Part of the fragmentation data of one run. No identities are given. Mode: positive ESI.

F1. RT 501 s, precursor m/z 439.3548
- > 50 %: 439.3499
- 20–50 %: 187.1383, 215.1484, 421.3580, 437.3728
- 5–20 %: 94.0721, 95.0729, 95.0881, 121.1056, 159.0929, 163.1114, 171.1136, 188.1360, 193.1152, 201.1406, 205.1724, 209.1359, 210.1111, 227.1752, 242.1684, 257.2218, 275.2430, 283.2068, 302.2508, 321.3084, 419.2949, 419.3209, 437.3102

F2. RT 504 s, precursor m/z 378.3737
- > 50 %: 378.3777
- 5–20 %: 88.1170, 95.0886, 97.1039, 156.1440, 161.1349, 170.1552, 171.0814, 171.1293, 179.1457, 194.1622, 212.2065, 213.1956, 238.2058, 238.9941, 240.2483, 253.1893, 266.2420, 282.2209, 295.2890, 322.3189, 376.3098, 376.3674
- ≤ 5 %: 187.8811, 226.2216, 260.8549, 336.3095, 360.2666

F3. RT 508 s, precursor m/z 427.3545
- > 50 %: 169.1580, 177.0751, 184.1257, 189.1530, 191.1745, 231.1790, 235.2440, 263.2282, 267.1553, 317.2939, 323.2253, 330.2818, 367.1365, 388.3795, 409.3173, 424.3492, 425.1677, 425.2582, 425.3323, 425.3614
- 20–50 %: 195.1013, 201.1328, 253.1858, 284.2463, 339.3036, 406.1976, 407.3666, 408.3375

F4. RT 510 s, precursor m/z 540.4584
- > 50 %: 540.4622
- 5–20 %: 97.0593, 138.0919, 155.9599, 156.0933, 173.0836, 173.1169, 174.1133, 181.0866, 181.1210, 195.1130, 207.1323, 243.2167, 258.1479, 259.1477, 262.1408, 278.1763, 281.3130, 282.2551, 289.1859, 299.3035, 423.3347, 466.4161, 522.2726, 537.3408, 537.5161, 538.4022, 538.4309

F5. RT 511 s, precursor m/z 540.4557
- > 50 %: 540.4637
- 20–50 %: 522.4317
- 5–20 %: 95.0781, 109.0639, 126.0875, 138.0873, 156.0675, 174.1140, 180.0976, 181.1535, 216.1410, 223.1322, 240.2810, 281.3089, 282.2648, 285.1416, 309.1907, 313.1780, 372.0136, 462.3501, 499.3148, 501.4562, 521.4099, 522.2245, 522.3462, 537.4152, 537.5433, 538.2899

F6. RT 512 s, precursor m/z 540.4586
- > 50 %: 540.4564
- 20–50 %: 138.0921
- 5–20 %: 110.0892, 156.0693, 156.0968, 177.1220, 225.2239, 227.0978, 237.1150, 249.1994, 256.2038, 263.1822, 266.2879, 268.1800, 283.2545, 285.1930, 297.2101, 299.2973, 494.4558, 496.4370, 522.3564, 522.4426, 536.4094, 537.3942, 537.4432, 537.4846, 537.5378, 538.4431

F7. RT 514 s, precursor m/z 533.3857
- > 50 %: 85.1035, 531.3723
- 20–50 %: 100.1190, 105.0643, 127.1507, 148.0667, 151.9118, 181.1544, 190.0949, 206.0730, 211.1736, 223.2397, 233.1997, 252.1170, 257.1435, 258.1920, 264.1917, 276.1811, 277.1706, 280.2376, 363.2879, 419.4070, 456.2704, 474.3199, 492.3379, 493.3775, 495.2920, 531.2812

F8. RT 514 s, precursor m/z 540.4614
- > 50 %: 540.4694
- 20–50 %: 126.0976, 156.1061, 281.2844
- 5–20 %: 88.1079, 91.0528, 95.0902, 165.1381, 175.1143, 209.1175, 214.1326, 257.0910, 283.2899, 284.2296, 295.2853, 300.3117, 302.2106, 309.2695, 330.2413, 373.2857, 418.3855, 420.3271, 457.3578, 522.4400, 523.2587, 523.4907, 537.4202, 538.4287

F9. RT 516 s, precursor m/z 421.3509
- > 50 %: 180.9945, 421.3558
- 20–50 %: 217.1581, 402.3676, 419.4510
- 5–20 %: 111.1132, 133.0988, 161.0984, 176.1307, 177.1266, 177.1575, 180.1515, 183.1177, 191.1772, 201.1293, 203.1506, 208.1788, 229.1597, 241.1579, 310.2105, 315.2708, 352.2768, 367.1860, 403.3850, 405.3677, 419.2586, 419.3540, 419.3985

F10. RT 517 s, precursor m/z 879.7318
- > 50 %: 451.3553, 452.3596
- 20–50 %: 311.1670, 453.3599, 469.3428, 469.3764, 877.4576, 877.5368
- 5–20 %: 83.0471, 125.1296, 182.1348, 200.1392, 279.2047, 317.1998, 349.2047, 403.0445, 430.1575, 445.2649, 451.2584, 492.3727, 563.4026, 585.4656, 617.2564, 622.2995, 657.3024, 696.5668, 837.5048, 841.6583

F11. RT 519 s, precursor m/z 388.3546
- > 50 %: 388.3518
- 20–50 %: 122.0932
- 5–20 %: 105.0574, 193.0481, 222.9941, 225.0579, 283.0228, 327.0844, 386.3409, 386.3934
- ≤ 5 %: 154.0444, 190.8184, 333.1169

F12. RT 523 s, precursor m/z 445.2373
- > 50 %: 443.3358, 445.2377
- 20–50 %: 109.1060, 389.1614, 411.3728, 427.3447, 443.3896
- 5–20 %: 85.1046, 96.0752, 139.1558, 147.1262, 165.0849, 175.1480, 178.1008, 179.0689, 181.1970, 195.1431, 203.1804, 233.2263, 246.1271, 269.2031, 274.2339, 277.0531, 305.3004, 306.1898, 331.3420, 333.1173, 429.1370

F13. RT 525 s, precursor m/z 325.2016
- > 50 %: 325.1989
- 5–20 %: 211.1326, 247.0229, 261.8787
- ≤ 5 %: 142.1413

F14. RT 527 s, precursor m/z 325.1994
- > 50 %: 325.2006
- 5–20 %: 127.8903, 207.1002, 257.2681, 283.1597, 309.1538, 309.2158, 323.2835
- ≤ 5 %: 256.2569

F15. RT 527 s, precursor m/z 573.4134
- > 50 %: 109.1051, 297.2428, 314.2251, 317.1845, 318.1733, 319.1886
- 20–50 %: 125.0973, 141.1290, 165.1307, 181.1676, 207.0935, 207.2222, 211.0911, 245.2256, 279.2295, 296.2337, 308.1519, 315.2732, 316.2596, 329.2066, 338.0463, 340.3159, 365.2498, 371.2722, 430.3424, 445.3243, 550.0076, 570.4944

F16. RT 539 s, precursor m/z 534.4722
- > 50 %: 236.2372, 516.4754
- 20–50 %: 262.2519, 517.4693, 534.4687
- 5–20 %: 181.1265, 221.1910, 225.2541, 227.0937, 236.1753, 237.2238, 250.2388, 254.2325, 259.1620, 280.2668, 312.3157, 337.3515, 353.1940, 474.4225, 477.2808, 498.4804, 516.3424, 516.3754, 517.4013, 518.4390, 531.3743, 532.3483, 532.3979

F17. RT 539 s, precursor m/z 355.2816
- > 50 %: 355.2780
- 5–20 %: 97.0922, 99.1157, 109.1063, 167.1818, 189.1493, 237.2603, 239.0991, 252.1341, 327.1711, 336.3117, 353.3353, 353.3836
- ≤ 5 %: 76.9898, 270.8834, 316.3267

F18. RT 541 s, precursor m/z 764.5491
- > 50 %: 105.0599, 117.0871, 118.0987, 175.1420, 199.1509, 283.2636, 613.3762
- 20–50 %: 102.0502, 132.0629, 193.0891, 223.0804, 227.1224, 250.1607, 257.1421, 332.2798, 405.3150, 461.1503, 482.2285, 487.3427, 571.4372, 656.4697, 715.5062, 738.4001, 751.5452, 760.5336, 762.5175, 762.5721, 762.6718

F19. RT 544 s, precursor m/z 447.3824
- > 50 %: 445.2213
- 20–50 %: 163.1261
- 5–20 %: 163.0652, 169.1427, 179.0645, 181.0864, 181.1394, 219.1693, 233.0885, 242.1485, 265.2099, 267.8764, 296.2972, 305.3120, 315.0712, 359.0257, 389.1769, 390.4173, 402.3438, 402.7050, 409.3540, 428.3755, 430.3351, 430.4270, 445.1779, 445.4231, 445.4426
- ≤ 5 %: 253.0154

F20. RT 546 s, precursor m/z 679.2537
- > 50 %: 365.1375
- 20–50 %: 337.1036
- 5–20 %: 239.1295, 273.1857, 276.2214, 282.2371, 325.2055, 337.0195, 338.1017, 349.2480, 364.9350, 366.0987, 366.1378, 381.2375, 439.1757, 676.4623, 677.4539, 677.4827
- ≤ 5 %: 162.0790, 188.9796, 231.1800, 325.2357, 367.0612, 367.1339, 396.2052, 449.3339, 488.3938, 663.4434

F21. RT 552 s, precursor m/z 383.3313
- > 50 %: 383.3302
- 20–50 %: 215.0877, 312.3067, 312.3325
- 5–20 %: 91.0437, 105.0658, 111.1216, 161.0933, 163.1127, 165.1631, 210.1983, 229.1479, 247.2323, 261.1159, 268.1431, 313.3211, 339.3192, 380.6594

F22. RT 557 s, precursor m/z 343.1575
- > 50 %: 163.0776
- 5–20 %: 97.0952, 105.0371, 162.9943, 164.0765, 341.2574
- ≤ 5 %: 76.0384, 198.0720, 261.9326, 302.9793, 326.2105

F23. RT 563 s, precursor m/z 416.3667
- > 50 %: 416.3649
- 20–50 %: 151.0727, 177.0962
- 5–20 %: 191.1009, 192.1085, 205.1247, 317.2543, 387.2458
- ≤ 5 %: 150.9963, 233.1416, 246.2004, 247.1726, 345.2181, 358.2551, 381.0118, 398.3246

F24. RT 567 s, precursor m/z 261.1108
- > 50 %: 261.1139
- 5–20 %: 125.0937, 238.8738

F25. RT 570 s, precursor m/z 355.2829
- > 50 %: 355.2779
- 5–20 %: 250.2008, 353.2450
- ≤ 5 %: 211.1603, 315.0014, 337.2205, 341.4110

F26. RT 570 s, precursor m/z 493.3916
- > 50 %: 101.0892, 208.1583, 238.9983, 241.1577, 253.1739, 270.1418, 279.2251, 337.1084, 361.8130, 381.2731, 395.7078, 412.9436, 489.7871, 491.3017
- 20–50 %: 123.8709, 170.8524, 234.1455, 261.9972, 266.7986, 343.8486, 381.2401, 394.9196, 421.3639, 433.4134, 440.2334, 491.2453

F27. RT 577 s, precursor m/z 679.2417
- > 50 %: 337.1014, 365.1348
- 5–20 %: 238.0783, 325.2058, 338.1010, 366.1405, 420.2382, 676.4952, 677.5563, 677.6086
- ≤ 5 %: 169.0500, 170.1246, 263.2381, 275.3438, 280.1731, 283.2498, 336.8442, 351.2309, 365.0544, 367.1445, 373.2374, 383.3286, 409.3025, 433.3740, 611.4235, 660.5978, 675.5731, 676.6032

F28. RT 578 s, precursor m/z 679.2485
- > 50 %: 365.1377
- 20–50 %: 283.2649, 337.1055, 366.1335
- 5–20 %: 96.0872, 163.0735, 258.1949, 283.2092, 289.1374, 337.2257, 338.1082, 365.0709, 366.0461, 367.1448, 377.3011, 676.5974, 677.4424, 677.5412
- ≤ 5 %: 193.2019, 194.1345, 338.0781, 343.2099, 356.2628, 399.2843, 400.2230, 426.3821, 439.3591, 645.5296

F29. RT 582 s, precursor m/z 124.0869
- > 50 %: 124.0879
- 5–20 %: 124.0574
- ≤ 5 %: 123.0532, 123.0945, 123.8856, 123.9643

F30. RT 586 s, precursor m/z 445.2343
- > 50 %: 445.2406
- 20–50 %: 443.3207, 443.3521
- 5–20 %: 107.0843, 261.1104, 263.1724, 266.1877, 344.1708, 362.2753, 389.1805, 414.9928, 429.4460, 443.2515

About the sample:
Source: Homo sapiens
Mass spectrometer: maXis
Sample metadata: treatment: decomposition of donor body outdoors; clinical group: deceased; method: reverse phase C18, positive ESI, maXis II; extract: 80% methanol; material: skin swab
Data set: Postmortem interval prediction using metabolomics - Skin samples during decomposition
